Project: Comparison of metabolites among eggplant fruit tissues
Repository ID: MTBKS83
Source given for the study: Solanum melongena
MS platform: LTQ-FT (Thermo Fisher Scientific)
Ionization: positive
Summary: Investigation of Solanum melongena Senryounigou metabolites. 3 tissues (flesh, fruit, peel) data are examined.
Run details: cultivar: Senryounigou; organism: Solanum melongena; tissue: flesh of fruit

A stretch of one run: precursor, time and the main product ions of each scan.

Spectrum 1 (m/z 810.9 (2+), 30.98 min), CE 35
308.4 ... 2;
421.5 ... 3;
439.3 ... 2;
456.2 ... 3;
509.4 ... 2;
533.6 ... 2;
538.3 ... 2;
603.1 ... 2;
657.9 ... 2;
665.0 ... 2;
665.8 ... 16;
666.5 ... 16;
680.1 ... 61;
681.0 ... 15;
682.0 ... 3;
722.6 ... 23;
723.7 ... 2;
727.8 ... 6;
728.8 ... 2;
736.7 ... 100;
737.6 ... 26;
779.7 ... 2;
788.2 ... 27;
789.0 ... 5;
792.7 ... 2;
793.6 ... 18;
994.5 ... 4;
995.6 ... 3;
1065.6 ... 7;
1066.7 ... 6;
1163.9 ... 3;
1164.6 ... 22;
1165.6 ... 16;
1166.7 ... 7;
1221.5 ... 9;
1222.7 ... 10

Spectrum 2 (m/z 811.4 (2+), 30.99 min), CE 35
308.3 ... 3;
421.4 ... 2;
439.4 ... 2;
456.3 ... 2;
538.2 ... 2;
555.4 ... 2;
611.7 ... 2;
666.1 ... 23;
667.0 ... 4;
671.5 ... 2;
680.2 ... 59;
681.1 ... 11;
722.4 ... 10;
723.3 ... 9;
727.5 ... 2;
728.3 ... 6;
736.6 ... 100;
737.4 ... 19;
738.1 ... 4;
780.6 ... 2;
788.1 ... 17;
788.9 ... 5;
789.6 ... 2;
793.2 ... 7;
794.2 ... 5;
994.4 ... 3;
995.5 ... 2;
1065.5 ... 9;
1066.6 ... 4;
1136.6 ... 2;
1164.5 ... 17;
1165.6 ... 12;
1166.5 ... 3;
1221.6 ... 7;
1222.7 ... 6;
1223.6 ... 3

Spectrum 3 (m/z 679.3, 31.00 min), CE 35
213.3 ... 2;
271.0 ... 7;
283.3 ... 11;
311.3 ... 3;
315.2 ... 2;
331.3 ... 3;
337.3 ... 4;
379.0 ... 2;
391.3 ... 3;
409.4 ... 4;
419.4 ... 13;
435.6 ... 6;
437.2 ... 48;
439.4 ... 2;
441.4 ... 3;
451.2 ... 10;
454.3 ... 3;
455.3 ... 19;
457.3 ... 7;
467.2 ... 2;
468.7 ... 11;
469.3 ... 47;
475.3 ... 3;
477.1 ... 4;
485.5 ... 4;
487.0 ... 100;
528.6 ... 3;
611.0 ... 5;
624.4 ... 2;
629.2 ... 13;
643.2 ... 6;
647.2 ... 45;
647.9 ... 2;
660.2 ... 7;
661.1 ... 15;
662.2 ... 7

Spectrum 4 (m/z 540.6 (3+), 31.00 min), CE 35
405.1 ... 2;
439.1 ... 1;
453.9 ... 2;
456.3 ... 3;
482.0 ... 2;
483.8 ... 1;
489.3 ... 3;
490.3 ... 1;
491.4 ... 19;
492.1 ... 3;
497.8 ... 10;
498.8 ... 2;
504.3 ... 3;
509.8 ... 14;
510.5 ... 3;
524.8 ... 2;
525.7 ... 10;
582.8 ... 3;
583.6 ... 1;
626.5 ... 4;
627.5 ... 1;
680.1 ... 12;
728.0 ... 2;
736.4 ... 92;
737.1 ... 100;
738.1 ... 7;
808.3 ... 2;
809.4 ... 3;
936.5 ... 1;
1065.4 ... 1

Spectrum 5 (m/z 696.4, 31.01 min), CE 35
235.4 ... 3;
271.5 ... 3;
283.1 ... 27;
301.0 ... 3;
311.3 ... 4;
313.4 ... 3;
337.2 ... 7;
355.2 ... 3;
405.3 ... 3;
413.2 ... 6;
419.5 ... 3;
437.4 ... 12;
438.2 ... 3;
447.5 ... 3;
451.3 ... 8;
455.2 ... 42;
457.3 ... 3;
469.0 ... 12;
487.1 ... 100;
521.5 ... 3;
524.2 ... 4;
597.7 ... 6;
599.0 ... 7;
611.5 ... 7;
627.3 ... 9;
628.1 ... 4;
629.2 ... 62;
640.7 ... 3;
642.1 ... 3;
647.3 ... 71;
660.8 ... 2;
661.4 ... 6;
663.4 ... 5;
675.7 ... 13;
678.4 ... 42;
679.1 ... 55

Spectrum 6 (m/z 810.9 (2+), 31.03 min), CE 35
308.2 ... 3;
421.2 ... 2;
456.2 ... 2;
538.2 ... 2;
555.5 ... 2;
665.9 ... 11;
666.6 ... 12;
671.3 ... 2;
680.1 ... 59;
681.0 ... 12;
722.7 ... 13;
723.6 ... 4;
727.4 ... 1;
728.1 ... 5;
728.9 ... 2;
736.7 ... 100;
737.6 ... 19;
779.4 ... 1;
780.3 ... 2;
787.9 ... 8;
788.6 ... 11;
792.8 ... 4;
793.8 ... 7;
994.5 ... 4;
995.5 ... 1;
1065.5 ... 8;
1066.4 ... 6;
1067.5 ... 1;
1136.6 ... 1;
1164.6 ... 20;
1165.6 ... 10;
1166.5 ... 4;
1221.6 ... 8;
1222.6 ... 5;
1223.7 ... 3;
1358.7 ... 2

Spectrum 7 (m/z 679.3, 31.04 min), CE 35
265.4 ... 2;
271.4 ... 4;
273.4 ... 2;
282.6 ... 3;
283.4 ... 13;
287.1 ... 2;
301.3 ... 4;
311.3 ... 4;
331.6 ... 2;
355.2 ... 5;
390.6 ... 3;
401.2 ... 5;
409.3 ... 3;
419.2 ... 11;
421.4 ... 2;
436.6 ... 12;
437.3 ... 41;
438.3 ... 4;
451.4 ... 9;
454.5 ... 5;
455.3 ... 24;
457.4 ... 6;
468.7 ... 5;
469.5 ... 28;
475.4 ... 3;
477.4 ... 5;
485.5 ... 4;
487.1 ... 100;
567.4 ... 2;
611.2 ... 4;
623.6 ... 4;
629.2 ... 12;
631.3 ... 5;
643.3 ... 4;
647.4 ... 41;
661.4 ... 7

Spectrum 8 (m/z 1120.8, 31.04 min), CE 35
339.2 ... 5;
378.4 ... 4;
570.5 ... 4;
608.5 ... 4;
609.6 ... 4;
647.6 ... 8;
648.4 ... 4;
665.3 ... 49;
666.3 ... 47;
667.4 ... 4;
795.7 ... 1;
796.7 ... 4;
811.8 ... 1;
835.4 ... 3;
877.9 ... 2;
890.3 ... 1;
891.2 ... 2;
891.9 ... 12;
893.5 ... 26;
957.2 ... 2;
958.7 ... 5;
1043.4 ... 12;
1044.3 ... 28;
1045.6 ... 8;
1084.7 ... 29;
1085.8 ... 7;
1088.3 ... 2;
1101.9 ... 66;
1102.6 ... 100;
1103.5 ... 11

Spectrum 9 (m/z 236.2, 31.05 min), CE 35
86.1 ... 100;
87.1 ... 5;
192.0 ... 1

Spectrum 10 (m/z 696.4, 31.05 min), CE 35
273.4 ... 2;
279.4 ... 2;
283.2 ... 15;
337.1 ... 3;
347.2 ... 2;
354.9 ... 6;
378.3 ... 3;
391.5 ... 3;
407.0 ... 2;
437.2 ... 11;
455.2 ... 22;
456.9 ... 5;
469.1 ... 20;
473.3 ... 4;
475.1 ... 5;
480.2 ... 2;
485.7 ... 4;
486.6 ... 5;
487.2 ... 70;
523.2 ... 4;
531.2 ... 3;
567.6 ... 3;
569.1 ... 4;
596.9 ... 3;
598.5 ... 3;
628.3 ... 8;
629.2 ... 43;
643.0 ... 4;
647.3 ... 29;
648.5 ... 4;
659.6 ... 2;
660.3 ... 5;
661.3 ... 8;
677.8 ... 12;
678.8 ... 100;
679.7 ... 5

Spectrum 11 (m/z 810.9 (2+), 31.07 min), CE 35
308.3 ... 2;
421.4 ... 2;
439.2 ... 2;
456.4 ... 2;
538.4 ... 2;
609.3 ... 1;
666.1 ... 17;
667.1 ... 3;
680.1 ... 69;
681.0 ... 13;
714.2 ... 1;
722.7 ... 19;
723.7 ... 4;
727.8 ... 7;
728.7 ... 2;
736.6 ... 100;
737.4 ... 18;
738.1 ... 3;
778.8 ... 1;
780.5 ... 1;
788.2 ... 18;
789.0 ... 4;
793.2 ... 10;
794.2 ... 4;
795.4 ... 1;
994.5 ... 6;
995.6 ... 2;
1065.5 ... 8;
1066.6 ... 4;
1164.6 ... 18;
1165.7 ... 12;
1166.6 ... 4;
1221.6 ... 9;
1222.6 ... 6;
1223.8 ... 3;
1358.7 ... 2

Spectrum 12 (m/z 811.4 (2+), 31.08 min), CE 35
308.4 ... 2;
421.3 ... 2;
439.4 ... 2;
456.2 ... 2;
538.4 ... 2;
555.4 ... 1;
665.9 ... 9;
666.6 ... 14;
671.9 ... 2;
680.1 ... 54;
681.1 ... 11;
682.2 ... 1;
722.4 ... 7;
723.1 ... 11;
727.6 ... 4;
728.5 ... 4;
736.7 ... 100;
737.6 ... 18;
738.7 ... 1;
788.1 ... 17;
789.0 ... 5;
789.7 ... 2;
793.2 ... 7;
794.0 ... 6;
994.5 ... 4;
1065.5 ... 8;
1066.5 ... 4;
1067.6 ... 1;
1164.5 ... 17;
1165.6 ... 11;
1166.6 ... 4;
1221.6 ... 8;
1222.7 ... 6;
1223.7 ... 2;
1224.6 ... 1;
1358.7 ... 1
